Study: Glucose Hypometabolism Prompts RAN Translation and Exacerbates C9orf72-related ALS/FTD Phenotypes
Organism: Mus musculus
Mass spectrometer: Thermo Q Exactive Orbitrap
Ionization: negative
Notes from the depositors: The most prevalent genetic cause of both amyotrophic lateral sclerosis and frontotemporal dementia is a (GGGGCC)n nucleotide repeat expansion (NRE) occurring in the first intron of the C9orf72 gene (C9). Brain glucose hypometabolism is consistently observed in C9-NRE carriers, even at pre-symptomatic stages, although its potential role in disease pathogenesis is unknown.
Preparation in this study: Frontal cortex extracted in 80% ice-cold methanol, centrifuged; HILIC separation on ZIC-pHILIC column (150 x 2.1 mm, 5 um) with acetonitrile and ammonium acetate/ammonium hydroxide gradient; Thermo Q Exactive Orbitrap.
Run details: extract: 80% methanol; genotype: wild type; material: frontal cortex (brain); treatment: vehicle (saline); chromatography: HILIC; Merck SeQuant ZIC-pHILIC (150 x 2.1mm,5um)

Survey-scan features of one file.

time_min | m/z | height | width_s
5.10 | 201.124 | 4.8e4 | 13
5.10 | 125.900 | 4.0e4 | 7
5.10 | 151.061 | 3.4e4 | 7
5.10 | 128.031 | 2.1e4 | 5
5.10 | 269.212 | 2.0e4 | 7
5.10 | 134.036 | 1.8e4 | 19
5.12 | 194.045 | 2.0e5 | 13
5.12 | 490.117 | 5.8e4 | 28
5.12 | 816.255 | 3.6e4 | 8
5.12 | 366.015 | 3.2e4 | 13
5.12 | 139.051 | 3.0e4 | 265
5.12 | 185.045 | 2.9e4 | 42
5.12 | 128.030 | 2.8e4 | 6
5.12 | 364.106 | 2.7e4 | 8
5.12 | 148.043 | 2.3e4 | 8
5.14 | 105.019 | 9.1e4 | 124
5.14 | 139.007 | 4.0e4 | 28
5.14 | 119.030 | 3.4e4 | 20
5.16 | 122.033 | 5.2e4 | 8
5.16 | 137.967 | 2.3e4 | 63
5.18 | 73.029 | 1.4e5 | 313
5.18 | 134.041 | 1.2e5 | 13
5.18 | 237.124 | 9.1e4 | 51
5.18 | 352.105 | 9.0e4 | 27
5.18 | 188.093 | 6.7e4 | 13
5.18 | 555.167 | 6.2e4 | 14
5.18 | 134.040 | 5.8e4 | 14
5.18 | 237.091 | 4.3e4 | 12
5.18 | 332.061 | 3.5e4 | 17
5.18 | 136.047 | 3.0e4 | 14
5.18 | 117.075 | 2.6e4 | 10
5.20 | 457.151 | 2.6e5 | 13
5.20 | 116.972 | 8.1e4 | 142
5.20 | 266.074 | 5.7e4 | 19
5.20 | 409.117 | 5.4e4 | 19
5.20 | 559.181 | 5.3e4 | 19
5.20 | 238.994 | 4.0e4 | 8
5.20 | 126.056 | 3.6e4 | 36
5.20 | 446.069 | 3.5e4 | 23
5.20 | 152.071 | 2.8e4 | 12
5.20 | 623.175 | 2.8e4 | 14
5.20 | 441.119 | 2.7e4 | 7
5.20 | 149.027 | 2.6e4 | 8
5.22 | 267.086 | 1.8e5 | 16
5.22 | 107.036 | 1.0e5 | 17
5.22 | 424.089 | 5.7e4 | 22
5.22 | 309.095 | 5.5e4 | 13
5.22 | 125.900 | 5.4e4 | 7
5.22 | 356.121 | 5.2e4 | 14
5.22 | 122.022 | 4.6e4 | 14
5.22 | 408.100 | 4.4e4 | 20
5.22 | 186.113 | 2.4e4 | 11
5.23 | 156.991 | 2.9e5 | 313
5.23 | 81.529 | 1.9e5 | 17
5.23 | 173.045 | 8.7e4 | 14
5.23 | 380.082 | 5.5e4 | 16
5.23 | 127.004 | 5.3e4 | 256
5.23 | 143.021 | 4.7e4 | 54
5.23 | 615.188 | 4.3e4 | 12
5.23 | 395.132 | 4.2e4 | 17
5.23 | 719.163 | 4.2e4 | 25
5.23 | 313.090 | 3.7e4 | 17
5.23 | 310.097 | 3.7e4 | 6
5.23 | 305.060 | 3.3e4 | 14
5.23 | 504.220 | 3.2e4 | 13
5.23 | 466.101 | 3.1e4 | 10
5.23 | 498.141 | 3.0e4 | 11
5.25 | 408.113 | 2.9e5 | 23
5.25 | 126.936 | 1.5e5 | 11
5.25 | 191.020 | 1.3e5 | 24
5.25 | 128.933 | 1.1e5 | 11
5.25 | 170.997 | 9.8e4 | 29
5.25 | 807.271 | 6.6e4 | 17
5.25 | 239.140 | 5.6e4 | 27
5.25 | 328.063 | 4.9e4 | 12
5.25 | 219.175 | 4.4e4 | 20
5.25 | 238.108 | 4.4e4 | 20
5.25 | 231.044 | 3.4e4 | 11
5.25 | 325.306 | 3.2e4 | 7
5.25 | 324.048 | 3.1e4 | 20
5.25 | 593.206 | 2.8e4 | 13
5.25 | 577.150 | 2.7e4 | 12
5.27 | 430.095 | 1.5e5 | 27
5.27 | 370.074 | 9.3e4 | 18
5.27 | 364.066 | 8.5e4 | 20
5.27 | 83.025 | 6.9e4 | 146
5.27 | 134.056 | 3.3e4 | 16
5.27 | 141.055 | 3.2e4 | 51
5.27 | 135.020 | 2.9e4 | 13
5.27 | 140.071 | 2.7e4 | 26
5.27 | 181.050 | 2.6e4 | 8
5.29 | 247.118 | 1.6e5 | 13
5.29 | 288.071 | 9.4e4 | 16
5.29 | 636.163 | 8.7e4 | 22
5.29 | 349.096 | 8.3e4 | 18
5.29 | 231.135 | 6.4e4 | 17
5.29 | 350.071 | 5.9e4 | 16
5.29 | 127.076 | 3.8e4 | 11
5.29 | 212.075 | 3.2e4 | 20
5.29 | 292.085 | 2.8e4 | 10
5.29 | 394.033 | 2.7e4 | 14
5.29 | 124.051 | 2.2e4 | 5
5.31 | 134.006 | 7.4e4 | 11
5.31 | 178.051 | 5.2e4 | 16
5.31 | 265.974 | 2.9e4 | 6
5.31 | 168.066 | 2.5e4 | 213
5.31 | 512.098 | 2.4e4 | 12
5.31 | 216.050 | 2.3e4 | 23
5.31 | 130.042 | 1.9e4 | 195
5.33 | 134.042 | 1.1e5 | 10
5.33 | 326.271 | 6.2e4 | 7
5.33 | 436.194 | 4.5e4 | 24
5.33 | 185.056 | 3.8e4 | 20
5.33 | 134.089 | 3.5e4 | 7
5.33 | 452.078 | 3.2e4 | 14
5.33 | 158.989 | 2.8e4 | 154
5.33 | 161.035 | 2.3e4 | 123
5.33 | 157.994 | 1.9e4 | 29
5.33 | 135.056 | 1.8e4 | 35
5.35 | 223.020 | 2.1e5 | 42
5.35 | 392.138 | 2.0e5 | 11
5.35 | 391.141 | 4.9e4 | 10
5.35 | 87.045 | 4.4e4 | 66
5.35 | 171.020 | 3.9e4 | 99
5.35 | 143.991 | 3.3e4 | 34
5.35 | 345.015 | 2.9e4 | 31
5.35 | 364.106 | 2.4e4 | 11
5.35 | 447.044 | 2.1e4 | 7
5.35 | 720.165 | 1.8e4 | 6
5.37 | 215.993 | 5.1e4 | 20
5.37 | 401.144 | 4.3e4 | 10
5.37 | 119.030 | 3.3e4 | 14
5.37 | 294.993 | 3.2e4 | 17
5.37 | 131.017 | 2.7e4 | 11
5.37 | 127.897 | 2.5e4 | 65
5.37 | 141.011 | 2.5e4 | 15
5.37 | 232.028 | 2.3e4 | 11
5.37 | 215.092 | 2.1e4 | 27
5.37 | 199.061 | 1.9e4 | 71
5.37 | 639.159 | 1.9e4 | 20
5.39 | 170.024 | 1.2e5 | 11
5.39 | 246.981 | 6.7e4 | 136
5.39 | 305.023 | 6.4e4 | 32
5.39 | 172.021 | 4.1e4 | 10
5.39 | 466.051 | 2.3e4 | 15
5.42 | 448.040 | 5.1e4 | 22
5.42 | 263.012 | 4.9e4 | 39
5.42 | 125.900 | 4.1e4 | 13
5.42 | 530.043 | 1.9e4 | 14
5.44 | 197.042 | 1.5e5 | 15
5.44 | 124.991 | 7.9e4 | 10
5.44 | 299.006 | 6.7e4 | 50
5.44 | 229.038 | 3.4e4 | 10
5.44 | 328.984 | 2.1e4 | 32
5.44 | 227.140 | 1.9e4 | 20
5.46 | 111.056 | 6.0e4 | 15
5.46 | 141.022 | 2.6e4 | 27
5.46 | 262.955 | 2.1e4 | 33
5.48 | 218.049 | 2.6e4 | 9
5.48 | 138.031 | 2.0e4 | 55
5.50 | 170.833 | 5.0e4 | 15
5.50 | 172.830 | 2.7e4 | 13
5.50 | 387.026 | 2.3e4 | 32
5.50 | 388.073 | 1.8e4 | 17
5.52 | 125.900 | 5.1e4 | 21
5.54 | 119.039 | 3.3e4 | 40
5.56 | 112.987 | 3.3e4 | 8
5.59 | 119.000 | 2.1e4 | 37
5.61 | 175.097 | 4.8e4 | 17
5.61 | 112.047 | 2.2e4 | 8
5.61 | 146.966 | 1.8e4 | 18
5.63 | 186.113 | 3.4e4 | 13
5.63 | 381.009 | 2.5e4 | 32
5.63 | 286.973 | 2.1e4 | 28
5.65 | 181.009 | 8.4e4 | 31
5.65 | 100.985 | 3.9e4 | 56
5.65 | 113.048 | 3.9e4 | 14
5.65 | 201.124 | 3.1e4 | 12
5.65 | 280.957 | 2.0e4 | 18
5.67 | 422.927 | 2.0e4 | 20
5.67 | 189.077 | 2.0e4 | 17
5.69 | 123.902 | 1.4e5 | 149
5.69 | 146.028 | 4.5e4 | 10
5.69 | 174.023 | 3.4e4 | 12
5.69 | 141.011 | 2.5e4 | 57
5.69 | 119.031 | 2.2e4 | 13
5.69 | 201.077 | 1.9e4 | 35
5.72 | 176.038 | 1.2e5 | 13
5.72 | 264.145 | 4.2e4 | 14
5.72 | 340.924 | 3.7e4 | 21
5.72 | 180.030 | 2.2e4 | 44
5.72 | 258.920 | 1.8e4 | 22
5.74 | 141.022 | 2.3e4 | 34
5.74 | 276.931 | 2.2e4 | 20
5.76 | 128.030 | 2.4e4 | 14
5.80 | 130.059 | 1.8e4 | 61
5.83 | 251.078 | 1.0e5 | 14
5.85 | 127.040 | 1.2e5 | 29
5.85 | 133.050 | 3.3e4 | 12
5.85 | 119.069 | 2.3e4 | 73
